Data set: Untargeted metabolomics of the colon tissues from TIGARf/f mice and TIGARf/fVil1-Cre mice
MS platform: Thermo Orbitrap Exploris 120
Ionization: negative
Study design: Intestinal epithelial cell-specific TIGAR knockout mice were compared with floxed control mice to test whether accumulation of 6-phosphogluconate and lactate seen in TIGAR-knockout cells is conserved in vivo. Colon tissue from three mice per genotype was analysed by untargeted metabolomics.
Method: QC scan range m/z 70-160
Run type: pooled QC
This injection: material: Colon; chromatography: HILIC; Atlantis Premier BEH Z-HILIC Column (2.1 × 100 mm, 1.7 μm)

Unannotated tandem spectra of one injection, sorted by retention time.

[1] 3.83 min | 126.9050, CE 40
126.9051 100
59.0138 6
71.0328 2

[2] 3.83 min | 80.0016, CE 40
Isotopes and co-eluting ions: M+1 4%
80.0017 100
79.9578 2

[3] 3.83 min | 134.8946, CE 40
134.8949 100
66.0099 51
108.0317 27
93.0210 26
92.0257 14
99.9261 4
108.0400 4
70.9592 4

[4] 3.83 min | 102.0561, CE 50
61.9885 100
102.0558 36
99.1836 28
82.4840 27

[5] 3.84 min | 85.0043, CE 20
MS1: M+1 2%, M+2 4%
54.7246 100
56.5516 88

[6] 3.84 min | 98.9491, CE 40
98.9492 100
59.0138 20

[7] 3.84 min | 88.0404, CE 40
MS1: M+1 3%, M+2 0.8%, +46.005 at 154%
88.0404 100

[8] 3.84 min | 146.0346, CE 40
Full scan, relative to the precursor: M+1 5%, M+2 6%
61.9884 100
66.0098 22
146.0363 16
118.0162 6
119.0241 5
92.0127 3

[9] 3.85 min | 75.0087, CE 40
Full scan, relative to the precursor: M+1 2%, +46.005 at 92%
75.0088 100
72.9931 8

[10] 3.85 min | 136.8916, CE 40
136.8918 100
93.0464 8

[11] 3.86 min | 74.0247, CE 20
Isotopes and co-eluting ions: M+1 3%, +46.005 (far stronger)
74.0248 100
67.4837 5

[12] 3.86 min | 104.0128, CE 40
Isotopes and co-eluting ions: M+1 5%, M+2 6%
104.0129 100
65.1538 7
61.9883 7
59.2364 6
59.4378 6
67.3240 6
91.5962 5
102.1387 5

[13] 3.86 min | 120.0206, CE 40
93.0207 100
61.9884 53
66.0098 12

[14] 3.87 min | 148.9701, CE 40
61.9883 100
63.9927 86
134.0236 30
118.0920 14
54.0408 12

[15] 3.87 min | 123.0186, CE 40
123.0192 100
123.0302 35

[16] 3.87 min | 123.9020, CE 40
123.9019 100
60.6473 9
88.3590 9
88.4600 9
96.5885 8
62.0062 7

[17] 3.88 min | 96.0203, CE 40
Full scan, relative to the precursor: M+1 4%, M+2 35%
96.0204 100
90.4443 10
56.0991 9
67.2967 8

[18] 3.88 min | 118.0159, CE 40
118.0158 100
90.0098 39
100.9258 8
66.0099 8
89.9501 5
97.0515 4

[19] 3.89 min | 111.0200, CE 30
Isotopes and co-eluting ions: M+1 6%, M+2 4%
111.0199 100
53.7245 7
51.2053 7
82.4380 7
53.5252 7

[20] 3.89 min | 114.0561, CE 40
114.0562 100

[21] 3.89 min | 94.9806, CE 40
76.9701 100
94.9809 63

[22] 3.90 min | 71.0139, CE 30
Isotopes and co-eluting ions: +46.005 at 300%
71.0139 100
66.1201 15
50.0217 13

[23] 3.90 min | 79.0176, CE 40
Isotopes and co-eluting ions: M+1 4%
79.0176 100
71.7175 12
72.6969 11
66.9580 11
64.5185 10
59.5682 10
61.6687 10

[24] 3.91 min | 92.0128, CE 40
65.0147 100
66.0100 85
88.7655 24

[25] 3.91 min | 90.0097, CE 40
90.0097 100
84.0336 22

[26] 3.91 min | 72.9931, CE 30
72.9933 100
70.2249 20

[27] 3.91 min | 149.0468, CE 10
149.0473 100
63.9926 87
61.9885 72
83.0872 16
63.9751 16

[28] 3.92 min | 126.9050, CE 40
126.9052 100
59.0139 5
81.2920 2
54.9540 2
84.6062 2
51.7938 2

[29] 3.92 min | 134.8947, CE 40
134.8947 100
66.0098 28
93.0207 15
108.0318 12
92.0254 8
99.9259 6

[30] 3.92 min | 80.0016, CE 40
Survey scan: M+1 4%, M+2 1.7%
80.0017 100

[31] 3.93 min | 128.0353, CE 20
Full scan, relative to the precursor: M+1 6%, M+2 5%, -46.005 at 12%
128.0354 100
99.9944 4

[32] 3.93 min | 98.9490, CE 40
98.9491 100
59.0138 22
77.4397 4

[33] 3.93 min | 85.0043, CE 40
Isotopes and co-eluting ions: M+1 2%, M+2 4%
62.3797 100

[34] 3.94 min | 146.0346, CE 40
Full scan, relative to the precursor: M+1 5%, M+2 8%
61.9884 100
66.0098 18
146.0364 10
119.0239 5
118.0161 4

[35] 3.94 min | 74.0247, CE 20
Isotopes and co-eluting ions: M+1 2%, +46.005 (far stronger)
74.0248 100
55.5736 4

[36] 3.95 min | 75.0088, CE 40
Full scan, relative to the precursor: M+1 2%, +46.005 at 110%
75.0088 100

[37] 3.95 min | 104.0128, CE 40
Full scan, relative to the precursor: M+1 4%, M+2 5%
104.0130 100
67.5611 6
62.5719 5
58.2712 5
66.5149 5

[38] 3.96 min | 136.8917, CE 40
136.8920 100
136.8635 15
137.0110 9
137.0248 6

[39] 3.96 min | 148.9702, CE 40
61.9884 100
63.9926 91
134.0237 24
85.8787 12
63.0156 10

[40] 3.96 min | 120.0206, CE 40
93.0208 100
61.9884 52
66.0099 12
